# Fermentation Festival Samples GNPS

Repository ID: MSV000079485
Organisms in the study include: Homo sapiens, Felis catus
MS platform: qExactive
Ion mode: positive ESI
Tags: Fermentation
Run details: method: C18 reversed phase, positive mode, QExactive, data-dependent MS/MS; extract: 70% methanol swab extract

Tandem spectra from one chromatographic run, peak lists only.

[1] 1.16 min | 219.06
195.9431 (100.0);
219.0616 (26.3);
194.9434 (24.6);
184.1048 (18.0);
203.1433 (16.5);
172.9424 (14.4);
190.9536 (12.3);
119.0856 (6.3);
154.9320 (5.2);
213.9532 (5.0);
109.1013 (4.7);
177.9331 (4.6);
159.1155 (4.1);
177.0901 (4.0)

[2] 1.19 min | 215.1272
215.1249 (100.0);
127.1116 (73.4);
155.1064 (57.3);
197.1168 (40.5);
179.1067 (40.4);
151.1117 (35.7);
109.0648 (20.8);
137.0958 (19.9);
109.1013 (18.2);
133.1014 (16.3);
155.0706 (8.5);
107.0856 (7.7);
179.0700 (7.2);
119.0858 (6.8)

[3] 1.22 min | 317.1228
194.0570 (100.0);
197.0806 (65.2);
209.0807 (46.5);
263.0908 (34.9);
182.0570 (23.4);
167.0704 (22.3);
185.0801 (17.4);
251.0914 (16.7);
178.0623 (15.6);
235.0968 (14.6);
221.0801 (12.2);
219.1008 (10.3);
227.0908 (8.5);
181.0851 (8.2)

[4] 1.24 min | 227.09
167.0700 (100.0);
209.0805 (68.4);
178.0623 (62.8);
155.0700 (61.3);
181.0493 (57.4);
227.0901 (51.9);
123.0806 (31.8);
181.0856 (25.2);
151.1113 (22.5);
166.0623 (21.7);
125.0595 (20.0);
109.1012 (20.0);
139.0753 (18.6);
209.1531 (18.4)

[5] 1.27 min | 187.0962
123.0805 (100.0);
151.0752 (40.5);
141.0909 (14.1);
169.0861 (13.2);
105.0701 (12.2);
187.0972 (7.6);
163.9399 (3.2);
133.0646 (2.6);
109.0651 (2.5);
127.0752 (2.2)

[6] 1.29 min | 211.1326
169.1221 (100.0);
135.0803 (99.4);
109.0650 (75.3);
153.0907 (44.9);
133.1010 (39.1);
200.9184 (39.0);
151.1117 (38.0);
193.1220 (35.6);
211.1319 (27.1);
175.1115 (25.0);
125.0597 (23.1);
107.0859 (14.1);
165.1273 (13.7);
111.0807 (13.6)

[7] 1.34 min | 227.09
167.0701 (100.0);
178.0622 (65.5);
209.0805 (57.3);
155.0700 (31.9);
181.0494 (29.9);
181.0854 (25.3);
195.0650 (21.6);
140.0465 (19.1);
166.0622 (18.8);
123.0806 (18.4);
227.0902 (17.4);
139.0749 (14.7);
125.0961 (11.6);
109.0650 (11.3)

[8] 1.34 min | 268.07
185.0807 (100.0);
244.8855 (61.9);
216.8906 (36.8);
153.0546 (35.2);
234.9011 (22.3);
143.0016 (14.4);
158.9967 (13.9);
245.0298 (8.9);
219.0173 (7.8);
237.0281 (7.8);
223.0544 (7.7);
161.0119 (6.9);
211.0535 (6.7);
177.0065 (6.1)

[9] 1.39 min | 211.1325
169.1220 (100.0);
109.0650 (75.9);
135.0803 (68.7);
153.0907 (55.2);
200.9183 (50.7);
151.1115 (46.8);
193.1221 (44.2);
133.1012 (40.1);
211.1315 (29.6);
175.1115 (27.9);
125.0598 (22.6);
165.1276 (17.4);
111.0806 (16.4);
107.0856 (15.8)

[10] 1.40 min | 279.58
185.0805 (100.0);
149.0232 (89.7);
153.0539 (27.0);
223.0550 (23.4);
158.9964 (16.9);
185.0116 (15.0);
143.0011 (13.9);
200.9185 (12.7);
219.0156 (12.5);
232.0602 (12.2);
177.0071 (11.2);
228.9134 (10.4);
170.9964 (10.4);
161.0119 (9.6)

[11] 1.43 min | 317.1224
194.0571 (100.0);
197.0805 (72.4);
209.0805 (52.2);
263.0909 (36.4);
167.0701 (25.3);
182.0571 (23.3);
185.0807 (18.5);
235.0963 (17.0);
178.0622 (14.4);
251.0908 (14.2);
221.0803 (13.0);
223.0964 (10.5);
170.0570 (9.9);
181.0855 (9.8)

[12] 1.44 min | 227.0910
167.0701 (100.0);
178.0622 (61.7);
209.0805 (52.9);
181.0493 (24.6);
155.0701 (22.7);
181.0856 (21.2);
195.0649 (18.9);
166.0622 (18.0);
227.0907 (14.4);
139.0752 (14.3);
123.0804 (13.2);
140.0464 (11.7);
152.0466 (8.3);
163.0387 (7.8)

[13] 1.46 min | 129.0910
111.0807 (100.0);
129.0908 (75.1);
101.0601 (29.7);
111.0445 (8.8);
111.8475 (5.7)

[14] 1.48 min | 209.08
209.0789 (100.0);
194.0571 (95.8);
178.0621 (52.1);
123.0804 (36.2);
151.1115 (25.0);
181.0858 (16.6);
179.0335 (15.8);
166.0619 (15.0);
133.1011 (12.5);
109.0650 (11.6);
177.0542 (10.6);
191.1063 (10.3);
151.0755 (10.0);
107.0857 (9.7)

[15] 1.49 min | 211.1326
169.1220 (100.0);
109.0650 (67.1);
153.0908 (58.4);
135.0803 (45.7);
200.9182 (36.9);
151.1115 (30.3);
133.1010 (29.0);
193.1219 (28.8);
211.1322 (25.7);
125.0599 (19.2);
165.1274 (16.2);
175.1121 (15.4);
107.0857 (14.2);
193.0852 (14.1)

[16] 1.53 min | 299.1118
281.1342 (100.0);
194.0574 (59.2);
197.0805 (17.0);
280.9591 (16.2);
105.0334 (15.3);
107.0491 (14.4);
195.1006 (14.0);
263.0923 (13.9);
223.0963 (12.8);
211.1517 (11.4);
103.8720 (10.9)

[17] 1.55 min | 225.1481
207.1377 (100.0);
149.0961 (64.9);
123.0804 (58.5);
123.1171 (43.8);
119.0856 (43.7);
121.1011 (42.0);
189.1275 (38.9);
139.0753 (35.7);
107.0858 (34.1);
125.0962 (31.0);
161.0957 (31.0);
161.1321 (29.7);
165.1272 (29.2);
207.1018 (29.0)

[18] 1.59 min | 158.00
125.0025 (100.0);
106.9922 (81.7);
111.9687 (5.6);
158.0026 (3.1)

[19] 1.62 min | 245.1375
125.0960 (100.0);
189.1118 (64.0);
245.1368 (59.3);
107.0857 (31.0);
209.1171 (25.3);
227.1279 (25.0);
167.1063 (20.1);
125.0598 (20.0);
171.1013 (17.3);
163.1114 (16.4);
121.1010 (14.5);
221.9939 (14.4);
105.0339 (14.4);
153.0911 (8.1)

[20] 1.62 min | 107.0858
107.0857 (100.0);
105.0701 (50.9);
105.0452 (2.5)

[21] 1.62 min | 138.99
115.9701 (100.0);
121.0285 (11.4);
111.0806 (7.4);
121.1013 (4.7);
121.0648 (3.8);
114.9706 (3.3)

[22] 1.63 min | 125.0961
125.0961 (100.0);
107.0858 (48.1);
105.0702 (4.5);
107.0490 (2.0);
111.0445 (1.6);
109.0648 (1.5)

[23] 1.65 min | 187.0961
123.0804 (100.0);
151.0751 (22.3);
141.0908 (16.8);
105.0701 (10.2);
169.0857 (9.4);
187.0962 (9.3)

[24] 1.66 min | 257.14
137.0595 (100.0);
133.0646 (73.0);
165.0907 (35.2);
105.0702 (15.0);
163.0752 (8.6);
175.0754 (7.0);
221.1161 (6.1);
203.1068 (6.0);
200.9177 (3.7);
228.9132 (3.5);
181.0851 (3.1);
111.0804 (2.2)

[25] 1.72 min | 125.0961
125.0961 (100.0);
107.0858 (56.7);
105.0701 (5.9);
109.0650 (2.0);
107.0497 (1.3)

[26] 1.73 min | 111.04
100.9546 (100.0)

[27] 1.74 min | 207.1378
149.0959 (100.0);
207.1377 (83.4);
123.0805 (27.1);
107.0857 (18.9);
189.1272 (17.2);
147.1166 (13.5);
161.1321 (12.9);
119.0856 (12.5);
165.1271 (11.4);
121.1012 (8.5);
161.0959 (7.8);
147.0802 (7.5);
105.0699 (7.0);
131.0854 (7.0)

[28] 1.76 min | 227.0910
181.0492 (100.0);
155.0700 (79.9);
140.0465 (42.6);
209.0804 (30.6);
227.0904 (11.6);
123.0441 (11.0);
123.0804 (7.8);
125.0960 (4.5);
151.1116 (3.8);
107.0857 (3.7);
209.1159 (3.5);
133.1009 (3.2);
209.1528 (3.2);
167.0697 (3.2)

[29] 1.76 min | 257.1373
137.0595 (100.0);
133.0647 (61.9);
165.0908 (32.5);
105.0701 (15.1);
257.1350 (12.4);
163.0753 (7.1);
111.0808 (5.4);
175.0749 (4.6);
203.1064 (4.5);
228.9130 (3.4);
221.1176 (3.2);
181.0858 (3.2);
200.9179 (3.2)

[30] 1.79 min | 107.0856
107.0857 (100.0);
105.0701 (52.8);
105.0451 (1.7)

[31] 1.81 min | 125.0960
125.0961 (100.0);
107.0857 (61.4);
105.0702 (6.6);
109.0648 (3.8);
107.0493 (1.7)

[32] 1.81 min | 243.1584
123.0805 (100.0);
207.1375 (92.8);
149.0959 (91.5);
107.0858 (33.0);
125.0959 (30.2);
151.0752 (24.9);
207.1024 (24.4);
101.0599 (23.8);
143.1064 (22.2);
167.1062 (21.6);
109.0651 (21.2);
215.0587 (20.7);
179.1063 (19.9);
105.0703 (19.6)

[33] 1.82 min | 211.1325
193.1218 (100.0);
125.0597 (93.5);
153.0906 (72.3);
193.0844 (62.0);
200.9185 (61.7);
211.1311 (54.2);
175.1113 (50.2);
165.1272 (49.0);
133.1011 (42.2);
109.0650 (39.0);
147.1165 (33.7);
123.0803 (30.0);
105.0699 (29.7);
119.0856 (28.3)

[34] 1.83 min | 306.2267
207.1376 (100.0);
225.1479 (39.4);
149.0958 (30.6);
101.0598 (20.6);
143.1065 (12.2);
243.1583 (9.5);
189.1277 (4.4);
241.0539 (4.2);
109.1016 (3.8);
167.1065 (3.5);
165.1265 (3.4);
153.0905 (2.9);
139.0389 (2.9);
137.0965 (2.4)

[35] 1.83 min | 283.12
265.1404 (100.0);
247.1316 (3.9);
165.0895 (2.1)

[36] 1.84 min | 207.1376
149.0959 (100.0);
207.1377 (72.6);
123.0805 (45.2);
189.1272 (19.7);
107.0858 (17.0);
119.0856 (15.8);
161.1322 (15.1);
147.1166 (14.3);
165.1272 (13.5);
121.1013 (10.9);
105.0702 (6.7);
147.0803 (6.7);
135.1165 (5.9);
123.1169 (5.1)

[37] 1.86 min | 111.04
101.8363 (100.0);
102.3484 (92.5)

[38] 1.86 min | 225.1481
123.0804 (100.0);
207.1376 (93.2);
149.0959 (92.8);
121.1011 (54.1);
119.0855 (46.9);
161.1321 (39.2);
107.0857 (35.0);
189.1269 (33.9);
167.1064 (32.9);
165.1272 (32.1);
139.0752 (31.6);
109.0648 (30.3);
125.0959 (28.1);
137.0959 (26.8)

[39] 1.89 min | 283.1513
283.1507 (100.0);
265.1405 (32.0);
247.1319 (1.2)

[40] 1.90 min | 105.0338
105.0338 (100.0);
103.0545 (2.2)

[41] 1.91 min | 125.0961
125.0961 (100.0);
107.0857 (39.5);
105.0702 (5.9);
107.0496 (1.5);
109.0648 (1.2);
114.9713 (0.9)

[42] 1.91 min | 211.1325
153.0908 (100.0);
193.1220 (98.4);
125.0597 (73.1);
211.1310 (52.3);
165.1270 (48.8);
133.1010 (46.9);
140.0464 (42.4);
200.9182 (41.8);
109.0650 (40.4);
123.0441 (36.7);
147.1165 (36.3);
135.0804 (36.3);
175.1117 (34.0);
193.0857 (31.2)

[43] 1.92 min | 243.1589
207.1376 (100.0);
149.0959 (91.8);
123.0805 (38.5);
125.0961 (35.8);
109.0650 (30.3);
167.1064 (28.2);
153.0907 (26.0);
107.0857 (25.6);
207.1021 (22.4);
101.0599 (22.4);
143.1064 (21.5);
161.0958 (20.7);
189.1270 (20.6);
119.0854 (19.4)

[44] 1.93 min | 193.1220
133.1011 (100.0);
193.1219 (75.5);
147.1167 (58.3);
105.0700 (56.7);
175.1113 (52.6);
135.0803 (45.3);
119.0855 (41.1);
165.1274 (40.1);
169.9727 (36.0);
133.0648 (30.4);
107.0860 (29.7);
161.0594 (28.2);
118.9632 (23.1);
147.0804 (21.2)

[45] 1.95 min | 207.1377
149.0960 (100.0);
207.1377 (80.0);
107.0858 (15.5);
189.1272 (13.5);
123.0805 (13.5);
165.1273 (12.1);
147.1167 (12.1);
119.0859 (8.8);
147.0804 (7.9);
121.1012 (7.2);
161.0958 (7.2);
105.0702 (6.0);
161.1323 (5.7);
131.0853 (4.9)

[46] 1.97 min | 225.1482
207.1376 (100.0);
149.0960 (82.6);
123.0806 (80.2);
121.1013 (55.0);
139.0752 (54.0);
119.0856 (46.0);
161.1322 (39.6);
165.1273 (35.9);
107.0858 (35.3);
109.0651 (30.4);
125.0961 (30.2);
189.1269 (29.9);
167.1065 (28.7);
179.1427 (26.5)

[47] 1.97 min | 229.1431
109.1014 (100.0);
169.0858 (55.5);
229.1424 (34.7);
183.1015 (25.1);
200.9182 (24.8);
193.1223 (21.8);
173.1169 (20.9);
165.0908 (17.5);
119.0857 (15.8);
155.1063 (15.8);
153.0911 (15.7);
193.0854 (15.3);
137.0960 (14.5);
125.0601 (14.4)

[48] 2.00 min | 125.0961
125.0961 (100.0);
107.0857 (42.2);
105.0701 (6.8);
107.0491 (2.7);
109.0655 (2.6)

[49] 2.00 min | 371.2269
133.0858 (100.0);
285.0090 (56.7);
231.0540 (8.6);
177.1119 (8.4);
268.9776 (7.8);
299.0608 (7.8);
303.0194 (3.3);
355.0686 (3.2);
167.0559 (3.2);
353.1928 (2.6);
167.0697 (2.2)

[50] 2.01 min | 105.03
105.0338 (100.0);
103.0545 (2.0)

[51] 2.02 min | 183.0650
123.0441 (100.0);
155.0700 (40.6);
140.0466 (24.7);
183.0650 (15.3);
113.9638 (14.7);
165.0909 (4.4);
137.0960 (3.9);
141.9587 (3.8);
123.0800 (3.6);
119.0857 (2.7);
125.0596 (2.4);
131.9742 (2.2);
159.9688 (2.1);
105.0336 (2.0)

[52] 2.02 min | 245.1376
125.0961 (100.0);
189.1119 (63.2);
245.1378 (40.5);
227.1272 (32.0);
171.1012 (21.6);
107.0858 (19.4);
135.0803 (9.4);
153.0909 (8.3);
121.1013 (8.0);
163.1111 (6.8);
109.0649 (6.7);
109.1012 (5.4);
139.1119 (5.4);
143.1065 (5.2)

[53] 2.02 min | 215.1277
127.1117 (100.0);
155.1063 (89.4);
215.1264 (55.3);
197.1167 (46.3);
179.1062 (42.1);
151.1119 (37.9);
133.1011 (37.0);
109.1013 (27.7);
109.0650 (23.3);
137.0960 (22.0);
123.0806 (21.6);
141.0910 (14.9);
161.0959 (14.8);
156.1097 (13.9)

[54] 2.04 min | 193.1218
133.1011 (100.0);
193.1222 (72.7);
147.1166 (67.6);
135.0806 (51.0);
105.0702 (50.7);
175.1115 (44.9);
161.0597 (35.6);
119.0857 (34.3);
107.0858 (29.2);
147.0803 (27.1);
133.0650 (25.4);
169.9729 (25.2);
151.1117 (22.8);
165.1271 (22.4)

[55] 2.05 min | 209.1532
123.0805 (100.0);
151.1116 (75.8);
133.1011 (71.2);
209.1534 (69.2);
139.1116 (46.1);
173.1323 (45.4);
107.0858 (42.6);
191.1429 (40.5);
109.0650 (36.2);
153.0907 (35.9);
177.0545 (35.7);
149.0595 (30.4);
109.1014 (30.4);
163.1478 (29.9)

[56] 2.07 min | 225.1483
207.1377 (100.0);
139.0752 (74.0);
149.0959 (60.8);
123.0805 (59.7);
121.1012 (50.1);
119.0855 (35.6);
107.0858 (33.0);
125.0961 (32.5);
165.1272 (30.2);
111.0807 (29.5);
161.1322 (28.2);
167.1066 (28.2);
137.0960 (28.1);
189.1270 (26.5)

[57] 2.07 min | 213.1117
167.0700 (100.0);
213.1118 (81.7);
195.1019 (37.0);
107.0493 (35.0);
107.0857 (34.1);
163.0750 (33.0);
149.0958 (32.7);
137.0960 (28.8);
135.0805 (28.7);
167.1066 (24.7);
121.1013 (22.8);
131.0859 (20.8);
177.1278 (20.7);
135.1166 (20.7)

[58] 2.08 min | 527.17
527.1725 (100.0);
465.1729 (30.0);
181.0492 (29.5);
329.0834 (21.3);
467.1515 (14.7);
383.1310 (10.2);
221.0773 (6.3);
283.1520 (6.1);
185.0810 (4.8);
185.0414 (3.5);
267.0844 (3.3);
220.0703 (3.3);
425.1410 (3.1);
267.1555 (3.1)

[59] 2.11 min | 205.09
205.0907 (100.0);
183.0775 (45.3);
161.0644 (19.7);
139.0513 (6.2);
149.0233 (4.8);
145.1008 (3.9);
163.1112 (3.5);
187.1113 (2.6);
147.0804 (2.3);
159.1169 (2.1);
117.0702 (1.6);
163.0272 (1.6);
145.0648 (1.6);
159.0805 (1.6)

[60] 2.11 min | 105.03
105.0338 (100.0);
103.0546 (2.2)

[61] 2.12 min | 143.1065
125.0961 (100.0);
107.0857 (50.1);
120.0236 (24.8);
143.1063 (24.8);
101.0963 (7.4);
102.0132 (4.9)

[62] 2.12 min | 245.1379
125.0961 (100.0);
189.1119 (65.7);
245.1378 (42.0);
227.1271 (26.6);
107.0858 (20.4);
171.1012 (17.2);
121.1013 (10.0);
135.0806 (9.8);
153.0909 (8.7);
139.1117 (5.2);
109.1014 (5.1);
143.1064 (5.1);
163.1119 (4.8);
105.0336 (4.4)

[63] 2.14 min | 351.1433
239.1063 (100.0);
283.0959 (95.3);
315.1222 (54.7);
255.1011 (43.5);
351.1402 (37.8);
209.0958 (19.3);
211.1111 (19.1);
167.0703 (19.1);
303.1227 (17.0);
237.0904 (16.7);
205.0857 (14.7);
227.1062 (13.8);
204.0767 (10.7);
225.0911 (10.7)

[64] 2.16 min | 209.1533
123.0805 (100.0);
151.1116 (73.1);
133.1010 (55.7);
209.1532 (43.8);
125.0961 (37.4);
177.0544 (31.9);
109.0650 (31.6);
153.0907 (31.1);
107.0858 (31.1);
109.1013 (28.6);
191.1427 (27.4);
173.1322 (25.8);
121.1012 (25.6);
131.0854 (23.6)

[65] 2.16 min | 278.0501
255.0341 (100.0);
116.9664 (28.0);
237.0232 (21.9);
211.0443 (10.9);
157.0125 (10.4);
195.0129 (7.1);
209.0287 (4.9);
193.0336 (3.1);
175.0232 (2.3);
183.0131 (2.0)

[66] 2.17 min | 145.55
122.0194 (100.0);
143.0014 (18.1);
120.0438 (7.5);
125.0362 (5.7);
118.0654 (5.5);
124.9911 (5.0);
104.0089 (4.8);
117.0701 (2.7);
118.9673 (2.2);
121.9664 (2.1);
116.0307 (2.0)

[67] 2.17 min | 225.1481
207.1376 (100.0);
149.0960 (66.8);
123.0805 (63.9);
167.1064 (32.3);
121.1013 (31.9);
125.0961 (31.6);
107.0857 (30.5);
111.0806 (27.9);
189.1272 (27.0);
119.0857 (26.2);
137.0960 (25.5);
147.1166 (25.4);
109.0650 (24.0);
165.1272 (23.9)

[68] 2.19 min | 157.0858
111.0806 (100.0);
121.0649 (21.6);
157.0854 (18.8);
139.0753 (18.3);
129.0909 (8.3);
103.0547 (3.0);
121.1016 (2.0)

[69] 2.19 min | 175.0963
111.0806 (100.0);
157.0858 (90.6);
175.0962 (61.6);
139.0751 (27.7);
129.0909 (20.7);
121.0649 (3.7);
147.0808 (2.7);
119.0856 (2.3);
105.0699 (2.1)

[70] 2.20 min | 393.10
331.1014 (100.0);
349.1121 (81.5);
355.1320 (20.4);
255.0337 (20.0);
149.0231 (19.3);
313.0905 (18.9);
150.0266 (17.3);
219.0602 (17.3);
151.0286 (11.3);
151.0378 (9.8);
125.0599 (9.1);
179.0699 (7.4);
197.0803 (6.4);
269.0501 (4.5)

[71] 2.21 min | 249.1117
249.1115 (100.0);
159.0803 (24.0);
187.0751 (23.7);
189.0908 (13.1);
131.0855 (12.3);
204.0779 (11.2);
231.1017 (10.7);
161.0959 (9.1);
213.1116 (6.4);
129.0698 (6.0);
157.0647 (5.9);
171.0803 (5.6);
221.1168 (5.2);
175.0961 (5.1)

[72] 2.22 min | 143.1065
125.0961 (100.0);
107.0857 (45.8);
143.1065 (14.7);
120.0234 (9.3);
101.0964 (6.5)

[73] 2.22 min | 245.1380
125.0961 (100.0);
189.1119 (63.7);
245.1376 (39.4);
227.1272 (27.1);
171.1012 (19.8);
107.0858 (19.6);
135.0803 (10.8);
121.1013 (10.4);
153.0908 (8.9);
221.9936 (8.0);
105.0337 (7.4);
163.1115 (6.7);
143.1064 (5.6);
139.1116 (5.0)

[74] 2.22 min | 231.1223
157.0858 (100.0);
175.0963 (99.8);
111.0806 (91.5);
213.1117 (75.5);
231.1219 (61.9);
121.1012 (52.6);
167.1064 (34.3);
149.0959 (30.7);
139.0752 (26.4);
129.0910 (19.2);
131.0855 (15.5);
139.1116 (13.6);
107.0858 (13.5);
185.1172 (9.9)

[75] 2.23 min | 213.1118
213.1118 (100.0);
175.0963 (22.3);
121.1012 (21.1);
157.0857 (20.8);
111.0806 (18.9);
149.0959 (16.4);
167.1066 (12.7);
195.1013 (10.9);
107.0858 (9.8);
131.0854 (9.4);
139.0752 (7.1);
167.0700 (6.0);
121.0649 (6.0);
125.0960 (6.0)

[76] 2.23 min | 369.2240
369.2245 (100.0);
351.2142 (10.6);
351.1760 (5.6);
295.1507 (0.6)

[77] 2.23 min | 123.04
105.0338 (100.0);
105.0700 (15.2);
117.9663 (14.6);
116.9664 (3.3);
100.0247 (2.1)

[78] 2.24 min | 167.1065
105.0337 (100.0);
121.1012 (33.1);
107.0857 (25.0);
167.1065 (22.9);
149.0959 (20.8);
131.0855 (9.4);
109.0651 (7.7);
149.0599 (5.9);
125.0960 (5.4);
123.0807 (5.1);
149.1323 (4.9);
149.0233 (4.5);
139.1118 (4.0);
105.0701 (3.7)

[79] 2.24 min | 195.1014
195.1022 (100.0);
149.0960 (93.4);
131.0854 (66.1);
107.0858 (61.1);
121.1013 (59.0);
177.0907 (47.0);
135.0804 (46.4);
135.1165 (35.1);
137.0961 (34.2);
107.0493 (33.2);
177.0546 (27.7);
177.1269 (26.6);
159.1164 (25.9);
159.0802 (25.1)

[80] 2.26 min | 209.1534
123.0806 (100.0);
151.1116 (65.3);
133.1010 (40.5);
125.0961 (33.4);
209.1535 (26.6);
107.0858 (20.5);
149.1324 (18.2);
173.1322 (18.0);
153.0908 (17.5);
109.0650 (17.1);
109.1014 (16.6);
121.1012 (16.4);
135.0803 (15.6);
191.1428 (14.6)

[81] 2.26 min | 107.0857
107.0858 (100.0);
105.0702 (39.0);
105.0451 (2.7)

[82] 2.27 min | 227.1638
109.1014 (100.0);
123.0805 (75.9);
151.1116 (73.6);
209.1534 (42.6);
125.0961 (40.0);
127.1117 (31.5);
133.1011 (31.1);
191.1429 (29.1);
205.0906 (26.3);
121.1012 (23.3);
173.1321 (23.3);
107.0857 (21.1);
149.1324 (19.0);
135.0802 (14.9)

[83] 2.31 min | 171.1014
125.0961 (100.0);
107.0858 (70.7);
135.0805 (10.3);
111.0805 (9.6);
101.0965 (5.3);
153.0910 (5.1);
109.1012 (4.3);
153.1271 (2.2);
109.0651 (2.0)

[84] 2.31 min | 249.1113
249.1116 (100.0);
159.0803 (23.8);
187.0752 (22.4);
189.0907 (12.9);
204.0779 (11.5);
231.1011 (10.3);
161.0959 (10.2);
131.0855 (9.3);
157.0645 (5.6);
129.0699 (5.6);
171.0801 (5.1);
221.1168 (4.6);
199.0751 (4.1);
173.0597 (3.2)

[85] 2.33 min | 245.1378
125.0961 (100.0);
189.1119 (61.4);
245.1378 (38.6);
227.1274 (26.2);
171.1013 (23.7);
107.0858 (19.8);
135.0802 (10.7);
153.0907 (9.1);
227.0584 (8.0);
163.1118 (6.5);
121.1013 (6.2);
109.1014 (5.7);
143.1064 (5.5);
139.1117 (5.4)

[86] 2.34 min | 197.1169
179.1064 (100.0);
133.1011 (69.4);
161.0959 (50.6);
197.1168 (47.5);
151.1116 (43.7);
155.0702 (43.2);
137.0960 (42.8);
109.1014 (35.6);
107.0858 (27.9);
119.0856 (27.1);
105.0701 (23.8);
109.0651 (19.9);
140.0462 (18.9);
123.1170 (18.2)

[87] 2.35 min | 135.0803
135.0804 (100.0);
107.0857 (79.6);
117.0699 (17.6);
107.0495 (13.8);
105.0699 (9.4);
115.0543 (5.2);
109.0648 (3.9);
115.0412 (1.8)

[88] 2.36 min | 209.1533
123.0805 (100.0);
151.1116 (87.5);
133.1011 (45.2);
209.1532 (33.4);
109.0649 (28.3);
125.0961 (26.7);
109.1015 (26.0);
173.1322 (23.3);
107.0859 (21.7);
191.1427 (21.4);
149.1322 (20.0);
151.0754 (18.5);
121.1012 (17.9);
149.0595 (17.0)

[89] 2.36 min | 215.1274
127.1117 (100.0);
133.1011 (93.6);
155.1064 (88.9);
151.1114 (77.6);
197.1166 (56.6);
179.1063 (50.4);
109.1014 (39.6);
215.1270 (36.3);
161.0957 (25.8);
107.0855 (21.9);
109.0647 (20.4);
137.0961 (20.2);
119.0856 (16.8);
111.0808 (15.1)

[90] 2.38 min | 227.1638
109.1014 (100.0);
151.1115 (70.5);
123.0805 (53.8);
209.1535 (44.1);
125.0961 (35.9);
127.1117 (27.9);
133.1011 (26.2);
191.1427 (25.9);
173.1324 (21.6);
121.1012 (18.3);
149.1323 (18.3);
107.0858 (17.4);
165.0544 (12.9);
169.1220 (11.5)

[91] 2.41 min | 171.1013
125.0961 (100.0);
107.0857 (72.9);
135.0802 (15.0);
111.0805 (7.8);
101.0963 (6.7);
101.0601 (2.5);
171.1001 (2.5)
